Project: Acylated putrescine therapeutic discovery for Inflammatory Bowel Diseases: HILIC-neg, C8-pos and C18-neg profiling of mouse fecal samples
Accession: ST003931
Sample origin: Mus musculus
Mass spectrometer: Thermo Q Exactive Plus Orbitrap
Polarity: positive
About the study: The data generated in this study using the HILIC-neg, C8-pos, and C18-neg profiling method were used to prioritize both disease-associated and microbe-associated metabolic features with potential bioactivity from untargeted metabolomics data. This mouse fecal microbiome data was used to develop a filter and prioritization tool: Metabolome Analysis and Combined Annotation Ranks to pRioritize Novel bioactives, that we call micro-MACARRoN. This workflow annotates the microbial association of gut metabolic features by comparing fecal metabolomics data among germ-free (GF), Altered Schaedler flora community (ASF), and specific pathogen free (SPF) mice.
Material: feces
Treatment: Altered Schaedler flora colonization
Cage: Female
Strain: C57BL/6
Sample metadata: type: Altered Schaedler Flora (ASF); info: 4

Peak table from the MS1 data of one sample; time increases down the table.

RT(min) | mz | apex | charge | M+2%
8.44 | 532.456 | 1.1e6 | 1 | -
8.44 | 708.463 | 4.2e5 | 1 | -
8.44 | 770.569 | 4.2e5 | 1 | 15
8.45 | 962.818 | 7.6e5 | 1 | 26
8.45 | 546.489 | 4.9e5 | 1 | -
8.45 | 584.941 | 4.8e5 | 2 | -
8.45 | 851.959 | 2.7e5 | 3 | -
8.45 | 691.259 | 2.5e5 | 2 | -
8.45 | 832.715 | 2.0e5 | 1 | -
8.45 | 585.192 | 5.6e5 | - | -
8.45 | 774.579 | 5.5e5 | - | -
8.45 | 632.471 | 5.0e5 | 1 | -
8.45 | 633.223 | 3.1e5 | - | -
8.45 | 518.457 | 3.1e5 | 1 | -
8.45 | 759.903 | 9.2e5 | - | -
8.45 | 680.252 | 3.9e5 | - | -
8.45 | 810.733 | 3.9e5 | 1 | 19
8.45 | 572.504 | 2.9e5 | 1 | -
8.45 | 680.001 | 2.2e5 | 1 | -
8.46 | 643.979 | 4.4e5 | 2 | -
8.46 | 837.284 | 3.3e5 | 3 | -
8.46 | 759.234 | 1.0e6 | - | -
8.46 | 252.046 | 2.6e5 | - | -
8.46 | 691.007 | 1.8e5 | - | -
8.47 | 774.244 | 8.7e5 | - | -
8.47 | 621.966 | 4.9e5 | - | -
8.47 | 621.715 | 6.8e5 | - | -
8.47 | 573.934 | 5.5e5 | - | -
8.47 | 632.722 | 5.2e5 | - | -
8.47 | 632.973 | 4.6e5 | - | -
8.47 | 822.608 | 3.8e5 | 3 | -
8.48 | 760.238 | 4.6e5 | - | -
8.48 | 680.754 | 1.9e5 | - | -
8.48 | 574.185 | 7.4e5 | - | -
8.48 | 680.503 | 3.0e5 | - | -
8.49 | 668.995 | 2.5e5 | - | -
8.49 | 574.436 | 4.8e5 | - | -
8.49 | 537.395 | 8.8e5 | 1 | -
8.49 | 546.456 | 3.0e5 | 1 | -
8.49 | 622.217 | 2.7e5 | - | -
